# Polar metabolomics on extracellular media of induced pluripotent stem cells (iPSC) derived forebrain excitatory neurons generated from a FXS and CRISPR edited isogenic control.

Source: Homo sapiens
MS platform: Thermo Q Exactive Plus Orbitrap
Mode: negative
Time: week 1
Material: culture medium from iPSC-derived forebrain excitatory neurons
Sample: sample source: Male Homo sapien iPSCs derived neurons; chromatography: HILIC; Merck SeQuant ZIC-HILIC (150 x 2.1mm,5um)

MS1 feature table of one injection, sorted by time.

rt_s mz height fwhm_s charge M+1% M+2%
892 148.062 8.8e4 12 - - -
892 182.046 7.1e4 10 - - -
892 122.054 4.3e4 13 - - -
892 145.040 4.2e4 7 - - -
892 187.098 3.9e4 17 - - -
892 202.062 3.9e4 9 - - -
893 328.925 3.9e4 167 - - -
895 130.929 5.1e4 139 - - -
895 71.012 3.4e4 9 - - -
900 176.941 3.9e4 12 - - -
900 163.039 3.1e4 19 - - -
902 117.020 2.4e5 10 - - -
902 192.088 5.7e4 9 - - -
902 131.043 5.0e4 15 - - -
902 121.059 4.5e4 6 - - -
902 254.069 3.2e4 4 - - -
903 74.992 1.8e5 48 - - -
903 170.072 3.9e4 7 - - -
903 159.893 3.3e4 7 - - -
905 151.075 4.9e4 92 - - -
905 91.039 3.9e4 16 - - -
908 216.052 6.9e4 15 - - -
908 72.992 6.5e4 17 - - -
908 174.030 6.0e4 28 - - -
908 113.023 5.7e4 45 - - -
908 181.072 5.4e4 16 - - -
908 72.008 4.8e4 22 - - -
908 149.071 4.5e4 22 - - -
908 296.127 4.2e4 4 - - -
908 254.080 3.8e4 4 - - -
908 262.095 3.7e4 15 - - -
908 235.084 3.7e4 7 - - -
908 244.120 3.4e4 6 - - -
908 214.109 3.3e4 9 - - -
911 121.003 4.9e4 20 - - -
911 110.071 3.3e4 19 - - -
912 141.020 7.5e4 30 - - -
912 188.082 7.1e4 28 - - -
912 195.067 6.6e4 22 - - -
912 112.003 5.3e4 10 - - -
912 226.085 4.6e4 4 - - -
912 260.079 3.8e4 4 - - -
912 312.122 3.8e4 4 - - -
912 245.116 3.5e4 12 - - -
912 93.019 3.5e4 6 - - -
912 115.920 3.4e4 15 - - -
912 223.083 3.3e4 13 - - -
912 163.025 3.3e4 7 - - -
912 116.924 3.3e4 6 - - -
912 309.122 3.2e4 4 - - -
914 182.963 6.4e4 28 - - -
915 116.923 4.1e4 30 - - -
916 117.020 2.8e5 20 - - -
916 188.065 5.6e4 7 - - -
916 123.066 5.5e4 19 - - -
916 201.041 5.4e4 15 - - -
916 131.060 5.0e4 54 - - -
916 211.062 4.6e4 15 - - -
916 161.035 4.4e4 19 - - -
916 151.076 4.3e4 6 - - -
916 162.041 4.2e4 15 - - -
916 107.060 4.1e4 12 - - -
916 96.044 4.0e4 7 - - -
916 276.101 3.8e4 7 - - -
916 283.131 3.4e4 4 - - -
918 207.088 9.4e4 25 - - -
918 149.082 6.4e4 49 - - -
918 181.051 5.5e4 28 - - -
918 139.014 5.5e4 16 - - -
918 168.077 4.6e4 17 - - -
918 92.013 4.5e4 12 - - -
918 199.098 4.4e4 12 - - -
918 136.039 4.1e4 20 - - -
918 199.081 3.5e4 6 - - -
918 120.032 3.2e4 7 - - -
919 189.089 4.6e4 28 - - -
919 204.077 3.7e4 15 - - -
919 160.892 3.3e4 10 - - -
921 93.045 5.9e4 20 - - -
921 187.098 5.8e4 51 - - -
921 122.054 5.5e4 35 - - -
921 187.081 4.8e4 29 - - -
921 116.932 3.7e4 9 - - -
921 152.082 3.6e4 7 - - -
921 206.057 3.6e4 10 - - -
921 176.093 3.3e4 6 - - -
922 208.062 3.9e4 12 - - -
922 165.030 3.6e4 7 - - -
922 163.070 3.3e4 7 - - -
924 170.072 3.8e4 7 - - -
925 151.075 4.1e4 9 - - -
925 106.043 4.1e4 7 - - -
925 110.071 3.7e4 9 - - -
928 158.081 4.3e4 26 - - -
928 91.039 3.4e4 6 - - -
929 200.173 4.8e4 6 - - -
929 117.055 4.0e4 13 - - -
929 118.008 3.7e4 15 - - -
931 216.853 5.0e4 16 - - -
931 94.037 3.5e4 22 - - -
931 120.971 3.4e4 6 - - -
932 187.073 9.5e4 16 - - -
932 151.070 4.7e4 57 - - -
932 209.068 4.5e4 33 - - -
932 254.080 3.6e4 4 - - -
932 199.098 3.2e4 7 - - -
937 202.062 4.2e4 10 - - -
938 117.020 2.6e5 13 - - -
938 132.030 6.7e4 17 - - -
938 195.067 6.6e4 28 - - -
938 227.105 6.5e4 10 - - -
938 201.041 6.0e4 26 - - -
938 95.060 6.0e4 61 - - -
938 118.932 5.7e4 115 - - -
938 121.003 5.5e4 16 - - -
938 211.062 5.3e4 13 - - -
938 204.052 5.0e4 16 - - -
938 149.071 4.9e4 35 - - -
938 72.992 4.8e4 19 - - -
938 207.052 4.7e4 42 - - -
938 175.025 4.6e4 16 - - -
938 128.071 4.5e4 20 - - -
938 208.062 4.3e4 9 - - -
938 170.072 4.2e4 15 - - -
938 96.044 4.1e4 10 - - -
938 190.081 4.0e4 30 - - -
938 147.019 4.0e4 7 - - -
938 145.015 4.0e4 7 - - -
938 93.027 3.8e4 7 - - -
938 93.019 3.8e4 12 - - -
938 165.066 3.8e4 38 - - -
938 159.893 3.7e4 13 - - -
938 161.054 3.6e4 10 - - -
938 236.094 3.6e4 4 - - -
938 152.082 3.5e4 13 - - -
938 206.057 3.2e4 6 - - -
940 129.030 5.1e4 9 - - -
940 106.048 5.0e4 58 - - -
940 139.061 4.4e4 12 - - -
940 96.019 3.3e4 16 - - -
941 90.922 4.2e4 10 - - -
941 162.041 4.2e4 7 - - -
941 160.892 4.0e4 10 - - -
941 203.076 3.6e4 6 - - -
944 200.173 4.6e4 15 - - -
944 151.075 4.5e4 15 - - -
944 118.008 4.0e4 9 - - -
945 106.036 5.5e4 28 - - -
945 225.078 4.1e4 10 - - -
945 116.923 4.0e4 7 - - -
947 115.058 5.3e4 60 - - -
947 161.035 4.7e4 10 - - -
947 204.052 4.7e4 13 - - -
947 103.039 3.7e4 13 - - -
948 164.057 8.2e4 26 - - -
948 220.084 8.2e4 13 - - -
948 136.014 8.1e4 16 - - -
948 124.014 7.9e4 20 - - -
948 167.045 7.0e4 28 - - -
948 139.061 5.6e4 39 - - -
948 112.003 5.5e4 16 - - -
948 137.071 4.7e4 16 - - -
948 101.034 4.1e4 7 - - -
948 195.052 4.0e4 7 - - -
948 192.052 4.0e4 6 - - -
948 145.015 3.9e4 6 - - -
948 204.077 3.8e4 30 - - -
948 148.070 3.5e4 9 - - -
948 147.019 3.5e4 6 - - -
948 247.095 3.5e4 7 - - -
950 135.038 7.1e4 68 - - -
950 174.030 6.7e4 25 - - -
950 216.052 5.7e4 23 - - -
950 188.954 5.5e4 22 - - -
950 129.045 5.1e4 9 - - -
950 203.076 4.5e4 6 - - -
950 208.062 4.1e4 6 - - -
950 188.065 3.7e4 19 - - -
951 72.008 5.7e4 48 - - -
953 158.126 6.0e4 155 - - -
953 211.062 4.3e4 16 - - -
953 96.044 3.7e4 10 - - -
953 156.894 3.2e4 9 - - -
954 123.066 6.1e4 22 - - -
954 130.929 5.1e4 16 - - -
954 130.050 4.4e4 10 - - -
954 223.083 3.6e4 9 - - -
954 120.971 3.3e4 7 - - -
956 116.923 4.0e4 23 - - -
956 71.012 3.1e4 12 - - -
957 91.039 3.7e4 13 - - -
959 158.081 5.7e4 29 - - -
959 164.890 3.9e4 7 - - -
960 151.075 5.3e4 22 - - -
961 113.023 4.6e4 36 - - -
961 151.070 4.1e4 7 - - -
961 187.081 4.1e4 16 - - -
961 106.043 4.0e4 7 - - -
961 247.095 3.5e4 4 - - -
963 149.082 4.7e4 13 - - -
